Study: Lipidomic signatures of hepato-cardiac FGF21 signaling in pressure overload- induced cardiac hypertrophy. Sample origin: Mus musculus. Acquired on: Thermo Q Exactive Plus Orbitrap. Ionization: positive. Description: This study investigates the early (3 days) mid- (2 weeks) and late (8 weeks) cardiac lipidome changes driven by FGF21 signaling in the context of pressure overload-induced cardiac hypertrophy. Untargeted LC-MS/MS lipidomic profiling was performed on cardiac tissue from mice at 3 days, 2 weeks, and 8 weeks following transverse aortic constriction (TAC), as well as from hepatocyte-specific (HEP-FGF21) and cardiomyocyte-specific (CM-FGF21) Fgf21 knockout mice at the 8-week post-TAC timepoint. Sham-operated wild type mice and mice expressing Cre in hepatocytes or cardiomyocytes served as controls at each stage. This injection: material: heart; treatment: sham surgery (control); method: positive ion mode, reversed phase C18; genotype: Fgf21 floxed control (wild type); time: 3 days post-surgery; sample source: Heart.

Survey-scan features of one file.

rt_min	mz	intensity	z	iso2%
5.67	714.543	2.3e5	1	-
5.67	885.546	2.1e5	1	-
5.67	694.460	1.6e5	-	-
5.67	197.255	1.2e5	-	-
5.67	270.315	9.5e4	-	-
5.67	902.551	9.3e4	-	-
5.67	199.364	9.2e4	-	-
5.67	796.583	8.9e4	-	-
5.67	866.551	8.5e4	-	-
5.67	752.559	7.6e4	-	-
5.67	355.283	7.5e4	-	-
5.67	269.247	7.0e4	-	-
5.69	768.554	5.9e5	1	19
5.69	848.541	4.3e5	1	-
5.69	199.366	1.6e5	-	-
5.69	438.378	1.5e5	-	-
5.69	914.637	1.2e5	1	-
5.69	814.555	1.2e5	1	-
5.69	837.544	1.2e5	-	-
5.69	201.767	9.9e4	-	-
5.69	183.101	9.8e4	-	-
5.69	844.440	9.6e4	-	-
5.69	761.588	9.0e4	-	-
5.69	199.490	8.3e4	-	-
5.69	219.137	7.9e4	-	-
5.69	734.549	7.6e4	-	-
5.69	167.106	7.5e4	-	-
5.69	297.242	7.4e4	-	-
5.70	783.563	1.8e6	-	-
5.70	865.568	1.1e6	1	-
5.70	864.620	9.3e5	1	16
5.70	649.519	8.8e5	1	14
5.70	784.585	2.3e5	1	-
5.70	648.485	1.3e5	-	-
5.70	404.409	1.2e5	-	-
5.70	383.279	1.0e5	-	-
5.70	759.579	9.1e4	-	-
5.70	208.133	9.0e4	-	-
5.70	939.677	8.6e4	-	-
5.72	828.550	1.2e6	1	-
5.72	746.512	5.2e5	-	-
5.72	765.052	3.8e5	1	-
5.72	865.548	1.8e5	-	-
5.72	861.547	1.4e5	-	-
5.73	510.370	4.6e5	3	-
5.73	715.575	2.7e5	1	-
5.73	844.523	2.1e5	1	-
5.73	850.249	1.3e5	-	-
5.73	767.578	1.2e5	-	-
5.73	383.028	1.1e5	-	-
5.73	288.180	8.3e4	-	-
5.73	196.133	8.1e4	-	-
5.75	821.586	2.9e5	-	-
5.75	935.646	2.8e5	1	-
5.75	853.553	2.1e5	-	-
5.75	893.600	1.9e5	1	-
5.75	852.248	8.2e4	-	-
5.76	802.536	5.0e5	1	-
5.76	838.605	4.2e5	1	-
5.76	844.582	3.9e5	1	-
5.76	828.533	2.0e5	1	-
5.76	195.122	1.6e5	-	-
5.76	242.284	1.2e5	-	-
5.76	732.496	9.4e4	1	-
5.78	824.578	3.0e5	1	-
5.78	814.605	2.6e5	-	-
5.78	688.491	2.4e5	1	-
5.78	239.148	2.0e5	-	-
5.78	949.662	1.9e5	1	-
5.78	907.617	1.4e5	1	-
5.78	337.273	1.3e5	-	-
5.78	772.528	1.3e5	-	-
5.78	156.138	8.9e4	-	-
5.78	412.793	7.5e4	-	-
5.80	747.517	1.9e6	1	11
5.80	224.128	1.4e6	-	-
5.80	854.565	9.9e5	1	-
5.80	890.637	6.5e5	1	15
5.80	734.578	3.2e5	1	26
5.80	810.600	2.0e5	1	-
5.80	835.623	1.6e5	-	-
5.80	152.107	1.4e5	-	-
5.80	313.273	1.3e5	-	-
5.80	870.541	9.8e4	1	-
5.80	572.524	9.7e4	-	-
5.80	526.292	8.5e4	-	-
5.82	769.499	6.4e5	1	10
5.82	792.576	5.8e5	1	-
5.82	738.543	3.0e5	1	-
5.82	848.635	2.6e5	1	-
5.82	817.594	2.3e5	-	-
5.82	841.553	2.2e5	-	-
5.82	877.625	2.0e5	1	-
5.82	851.633	1.6e5	1	-
5.82	664.527	1.2e5	-	-
5.82	742.479	1.1e5	-	-
5.82	426.822	8.5e4	-	-
5.82	862.606	7.5e4	-	-
5.82	392.263	7.5e4	-	-
5.84	186.058	6.1e5	-	-
5.84	1034.796	4.1e5	1	24
5.84	228.195	1.4e5	-	-
5.86	517.902	1.1e6	2	-
5.86	846.599	4.1e5	1	-
5.86	752.559	1.2e5	-	-
5.87	345.603	1.2e5	3	-
5.89	718.538	4.4e5	1	-
5.89	613.518	4.0e5	1	12
5.89	788.066	3.0e5	-	-
5.89	866.590	2.0e5	1	-
5.89	394.035	1.7e5	2	-
5.90	781.542	3.6e5	-	-
5.90	890.575	2.6e5	1	22
5.90	627.534	1.4e5	-	-
5.90	660.489	9.0e4	-	-
5.91	525.045	8.1e5	3	-
5.91	787.062	6.5e5	2	-
5.91	837.559	1.4e5	-	-
5.91	873.546	1.4e5	-	-
5.91	904.590	1.0e5	-	-
5.91	772.489	8.4e4	-	-
5.91	796.547	7.8e4	-	-
5.93	184.073	1.4e6	-	-
5.93	826.607	3.5e5	-	-
5.93	760.585	3.0e5	1	-
5.93	899.646	1.2e5	-	-
5.93	794.058	8.1e4	-	-
5.93	258.278	7.8e4	-	-
5.93	599.503	7.7e4	-	-
5.94	760.565	2.1e5	1	-
5.94	394.286	2.0e5	-	-
5.94	801.539	1.2e5	2	-
5.94	774.538	8.1e4	-	-
5.96	805.050	1.8e5	-	-
5.96	195.766	1.6e5	-	-
5.96	852.610	1.2e5	1	-
5.96	872.538	1.1e5	-	-
5.96	1230.787	9.8e4	1	-
5.96	884.494	9.7e4	-	-
5.96	328.196	9.4e4	-	-
5.96	866.521	8.9e4	-	-
5.96	1004.759	8.7e4	-	-
5.96	845.022	8.0e4	2	-
5.96	487.506	7.8e4	-	-
5.96	410.761	7.7e4	-	-
5.96	196.133	7.6e4	-	-
5.97	790.557	2.2e5	1	-
5.97	811.531	2.0e5	-	-
5.97	836.556	2.0e5	-	-
5.97	810.525	1.9e5	2	-
5.97	885.493	1.8e5	1	-
5.97	838.536	1.7e5	1	-
5.97	721.572	1.5e5	1	-
5.97	872.627	1.3e5	-	-
5.97	1201.808	1.1e5	2	-
5.97	616.463	1.1e5	-	-
5.98	714.507	9.0e5	1	12
5.98	820.524	4.8e5	1	-
5.98	742.575	2.4e5	1	-
5.98	396.331	1.1e5	-	-
5.98	1195.330	1.1e5	2	-
5.98	723.515	7.1e4	-	-
5.98	1232.290	7.1e4	-	-
6.00	840.621	1.8e6	1	15
6.00	851.634	4.5e5	1	15
6.00	426.320	2.8e5	2	-
6.00	848.577	1.2e5	-	-
6.01	844.583	4.7e5	1	-
6.01	827.611	1.4e5	-	-
6.01	915.677	1.3e5	1	-
6.01	889.529	1.1e5	1	-
6.01	850.593	9.5e4	-	-
6.01	554.477	9.0e4	-	-
6.03	486.355	9.9e4	-	-
6.03	348.237	8.8e4	-	-
6.05	768.496	7.1e4	-	-
6.07	751.584	1.6e6	1	11
6.07	788.557	1.4e6	1	-
6.07	171.185	1.2e6	1	-
6.07	376.294	8.1e5	2	-
6.07	171.149	5.7e5	-	-
6.07	836.519	2.3e5	1	-
6.07	378.248	8.3e4	-	-
6.08	786.504	4.7e5	1	-
6.08	195.122	1.7e5	-	-
6.08	760.490	1.3e5	1	-
6.08	390.248	8.4e4	-	-
6.08	889.624	7.5e4	-	-
6.08	330.336	7.2e4	-	-
6.11	908.616	1.2e5	1	-
6.11	318.190	1.2e5	-	-
6.13	353.292	3.8e5	2	-
6.13	777.612	1.1e5	-	-
6.13	406.279	8.9e4	-	-
6.13	474.284	8.6e4	-	-
6.13	911.647	7.8e4	-	-
6.14	180.138	1.2e5	-	-
6.14	364.232	1.0e5	-	-
6.14	516.331	9.4e4	-	-
6.14	376.232	9.2e4	-	-
